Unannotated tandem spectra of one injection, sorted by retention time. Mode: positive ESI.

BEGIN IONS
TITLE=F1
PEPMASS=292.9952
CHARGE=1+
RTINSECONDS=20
101.003 4
118.086 8
136.967 4
154.978 56
155.081 5
156.085 4
172.988 65
176.128 100
214.981 95
218.984 5
232.992 84
256.008 4
END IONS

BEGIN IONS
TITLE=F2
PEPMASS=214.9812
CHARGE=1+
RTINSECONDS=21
101.003 16
136.967 4
139.954 4
154.978 94
157.965 5
169.134 7
172.988 100
214.981 18
END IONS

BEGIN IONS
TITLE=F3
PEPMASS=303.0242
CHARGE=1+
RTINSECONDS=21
137.012 10
144.102 3
146.996 9
155.022 4
165.007 100
183.017 19
225.010 67
END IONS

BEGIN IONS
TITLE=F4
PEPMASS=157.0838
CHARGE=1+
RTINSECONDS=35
79.021 100
157.084 97
END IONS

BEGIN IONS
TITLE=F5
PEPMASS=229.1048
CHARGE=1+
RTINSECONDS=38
86.096 15
116.071 24
229.105 100
END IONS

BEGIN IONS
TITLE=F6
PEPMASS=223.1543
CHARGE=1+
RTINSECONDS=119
89.060 100
103.075 56
107.070 8
117.091 7
120.053 4
121.028 3
122.096 9
123.101 13
129.102 3
147.101 16
165.112 5
176.980 5
199.996 12
205.098 4
223.151 64
END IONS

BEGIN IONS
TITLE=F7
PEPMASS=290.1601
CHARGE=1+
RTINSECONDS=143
90.977 11
101.060 21
109.065 15
111.044 19
121.028 5
121.101 8
123.080 7
123.117 7
127.075 34
139.112 10
140.144 10
167.106 15
169.086 100
178.087 9
181.121 5
185.117 16
191.106 4
219.101 5
227.128 33
237.110 6
248.901 5
255.122 8
272.160 5
273.133 20
273.222 5
END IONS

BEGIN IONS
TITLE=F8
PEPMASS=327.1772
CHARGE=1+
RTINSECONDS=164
89.060 2
101.060 2
112.112 2
117.056 4
123.041 8
129.138 3
138.064 2
139.036 3
143.072 4
181.083 28
195.099 3
197.078 15
225.968 34
253.141 7
257.102 3
259.092 2
267.122 2
267.155 2
267.979 52
297.131 2
327.177 100
END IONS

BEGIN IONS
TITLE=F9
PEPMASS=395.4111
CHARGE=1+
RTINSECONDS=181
84.081 3
129.054 2
140.143 69
167.070 3
217.121 6
218.126 10
239.246 3
251.127 3
282.290 10
307.151 2
307.187 3
363.282 4
395.411 100
END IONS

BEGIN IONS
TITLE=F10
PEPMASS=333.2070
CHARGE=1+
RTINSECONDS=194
79.054 58
81.070 100
91.054 92
93.070 84
95.049 34
95.086 54
97.065 75
105.070 86
107.050 39
107.085 57
109.065 65
111.080 53
117.070 100
119.086 71
121.065 41
121.101 65
123.080 46
129.069 38
131.086 48
133.101 99
135.003 47
135.117 37
137.059 85
139.075 94
145.101 64
147.116 68
149.060 33
157.101 40
159.116 53
167.086 30
177.127 75
185.132 42
187.111 55
195.117 31
297.185 99
315.195 74
END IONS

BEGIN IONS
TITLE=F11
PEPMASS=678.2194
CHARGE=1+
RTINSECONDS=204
282.177 3
412.103 69
526.135 100
678.221 22
END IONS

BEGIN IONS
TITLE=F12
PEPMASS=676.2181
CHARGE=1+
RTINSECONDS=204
340.925 3
351.679 3
362.685 3
410.105 69
488.112 3
509.590 3
524.136 100
676.223 24
END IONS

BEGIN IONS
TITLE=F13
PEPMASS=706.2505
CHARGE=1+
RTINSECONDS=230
339.862 4
353.029 5
412.102 6
418.305 9
508.123 12
526.134 6
580.814 4
662.260 100
698.004 4
706.245 10
END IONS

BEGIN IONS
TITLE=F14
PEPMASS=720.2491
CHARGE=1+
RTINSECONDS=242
86.954 4
115.035 5
357.213 7
371.230 15
430.303 62
472.395 5
473.798 5
568.480 5
570.481 5
669.850 5
695.592 5
720.248 100
END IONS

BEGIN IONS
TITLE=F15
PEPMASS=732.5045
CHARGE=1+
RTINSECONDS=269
89.060 3
119.085 3
199.082 3
207.075 3
264.269 3
265.254 4
282.278 16
300.290 20
318.300 100
437.192 4
552.340 4
569.276 3
END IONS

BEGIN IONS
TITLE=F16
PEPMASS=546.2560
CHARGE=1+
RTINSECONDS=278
124.937 36
142.948 8
167.980 54
184.073 7
185.990 19
349.212 3
428.447 2
441.977 3
458.911 2
485.203 30
503.216 10
535.086 2
542.248 2
546.256 100
END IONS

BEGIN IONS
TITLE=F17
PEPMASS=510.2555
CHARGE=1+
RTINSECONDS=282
104.107 8
124.937 32
142.948 8
167.980 52
184.073 7
185.990 19
198.975 2
449.203 27
467.214 9
494.508 2
510.256 100
END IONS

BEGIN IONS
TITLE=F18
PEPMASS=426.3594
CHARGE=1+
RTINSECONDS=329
85.028 100
90.976 6
289.927 4
367.287 4
385.178 67
426.357 87
END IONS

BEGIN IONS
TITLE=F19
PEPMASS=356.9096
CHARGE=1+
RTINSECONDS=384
90.977 100
158.964 5
220.934 77
288.922 28
END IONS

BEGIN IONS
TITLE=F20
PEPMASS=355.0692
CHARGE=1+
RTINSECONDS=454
91.057 100
93.036 3
114.073 6
268.978 21
285.009 88
303.020 10
355.070 78
END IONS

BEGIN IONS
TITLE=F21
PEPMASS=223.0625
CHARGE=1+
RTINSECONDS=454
164.082 32
164.119 7
207.033 9
223.064 100
END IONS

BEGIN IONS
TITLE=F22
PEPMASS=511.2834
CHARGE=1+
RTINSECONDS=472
86.912 8
121.160 6
142.097 7
142.938 100
198.989 10
320.277 8
434.139 6
465.251 20
END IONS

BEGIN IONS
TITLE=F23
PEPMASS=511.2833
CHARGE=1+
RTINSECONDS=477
116.019 6
142.938 100
331.287 6
461.493 7
465.249 14
500.836 6
END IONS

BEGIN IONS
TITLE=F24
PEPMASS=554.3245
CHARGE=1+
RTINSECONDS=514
142.938 100
509.548 16
513.298 18
END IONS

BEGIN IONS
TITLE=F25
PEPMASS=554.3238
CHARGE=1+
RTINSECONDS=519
142.938 100
509.547 12
513.298 15
END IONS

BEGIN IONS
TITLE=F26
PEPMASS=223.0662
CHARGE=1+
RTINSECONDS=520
144.842 9
145.841 9
164.081 51
164.118 9
223.064 100
END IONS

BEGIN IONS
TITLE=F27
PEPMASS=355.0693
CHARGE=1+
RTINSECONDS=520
91.057 100
114.073 6
258.097 3
268.977 19
285.010 88
303.020 18
308.898 7
324.264 3
355.070 77
END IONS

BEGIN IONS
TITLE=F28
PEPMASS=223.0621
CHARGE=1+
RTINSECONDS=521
164.082 59
220.961 14
223.064 100
END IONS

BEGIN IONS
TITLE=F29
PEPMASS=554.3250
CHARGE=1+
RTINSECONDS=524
142.938 100
509.549 25
513.298 15
END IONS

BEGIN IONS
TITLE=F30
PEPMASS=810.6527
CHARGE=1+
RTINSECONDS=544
126.079 3
131.978 3
173.988 4
184.072 19
249.068 10
249.307 4
272.963 4
305.129 23
361.192 100
417.255 47
473.315 29
788.950 4
END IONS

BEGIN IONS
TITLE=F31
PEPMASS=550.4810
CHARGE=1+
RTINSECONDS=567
87.032 1
169.013 1
196.182 1
216.058 1
360.208 1
509.315 8
509.548 17
550.480 100
END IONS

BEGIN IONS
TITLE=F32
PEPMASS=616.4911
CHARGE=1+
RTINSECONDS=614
75.029 3
105.072 3
133.062 7
150.065 22
219.099 62
303.193 4
374.306 7
376.283 16
390.297 5
404.313 5
405.321 8
434.324 7
474.354 18
500.371 8
598.476 5
616.491 100
END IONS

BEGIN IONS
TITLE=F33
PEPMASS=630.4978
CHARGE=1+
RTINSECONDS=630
81.018 9
87.106 5
121.026 10
125.045 6
133.062 9
150.066 35
219.099 100
292.258 7
318.276 8
334.270 5
388.318 20
390.297 29
404.949 6
418.329 7
419.338 12
448.340 15
459.290 5
488.371 38
514.387 11
576.760 5
612.497 6
621.960 6
END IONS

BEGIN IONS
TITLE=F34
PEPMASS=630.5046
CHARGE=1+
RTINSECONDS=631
81.018 5
82.091 4
96.928 5
120.042 5
121.026 6
125.045 5
143.024 5
150.065 26
219.099 100
285.131 4
292.262 12
315.188 5
318.281 5
377.997 5
388.320 16
390.297 20
402.333 6
419.337 14
448.339 12
488.374 30
514.386 7
586.670 5
612.492 8
END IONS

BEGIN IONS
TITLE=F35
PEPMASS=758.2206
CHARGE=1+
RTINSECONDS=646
91.057 31
114.073 4
149.045 11
167.055 32
221.084 6
225.043 16
239.095 26
281.051 11
283.030 4
285.010 8
299.061 100
341.019 3
344.976 17
355.070 16
359.028 41
415.036 14
429.088 14
503.108 8
END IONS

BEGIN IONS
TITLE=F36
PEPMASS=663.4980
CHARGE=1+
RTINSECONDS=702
81.070 1
124.104 1
161.041 1
218.766 1
313.275 3
327.077 3
351.231 4
383.140 7
407.257 3
439.202 11
495.266 16
551.328 9
607.393 6
663.497 100
END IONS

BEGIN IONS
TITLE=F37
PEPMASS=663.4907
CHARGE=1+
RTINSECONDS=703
327.078 20
351.231 5
383.141 40
383.187 3
407.255 4
439.203 59
439.261 3
495.266 90
551.328 47
607.390 31
663.498 100
END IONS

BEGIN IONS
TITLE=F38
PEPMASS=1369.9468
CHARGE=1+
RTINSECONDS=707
86.965 4
86.975 4
86.980 3
90.895 4
98.076 3
109.081 4
245.951 4
327.080 5
383.142 18
384.145 6
403.206 3
439.203 43
440.206 22
495.266 100
496.269 52
551.329 46
552.332 35
607.391 42
608.393 33
663.454 60
664.457 48
731.031 4
END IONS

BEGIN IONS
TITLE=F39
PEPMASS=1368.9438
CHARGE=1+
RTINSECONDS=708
327.077 5
383.140 19
439.203 49
495.266 100
551.328 53
607.392 55
663.453 81
663.609 3
END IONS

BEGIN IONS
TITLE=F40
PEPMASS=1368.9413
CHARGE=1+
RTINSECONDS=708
204.208 3
272.901 3
323.728 3
327.077 4
383.139 16
399.256 4
439.145 4
439.203 44
495.266 100
533.477 3
551.328 51
607.391 53
663.453 68
832.821 4
878.904 3
END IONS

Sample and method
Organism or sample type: Tunicata
Acquired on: 6545 Q-TOF LC/MS
Preparation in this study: Tunicate extracts, some SPE fractions, analysed on an Agilent 6545 Q-TOF LC/MS.
Material: tunicate
Method: Agilent 6545 Q-TOF LC/MS
Study: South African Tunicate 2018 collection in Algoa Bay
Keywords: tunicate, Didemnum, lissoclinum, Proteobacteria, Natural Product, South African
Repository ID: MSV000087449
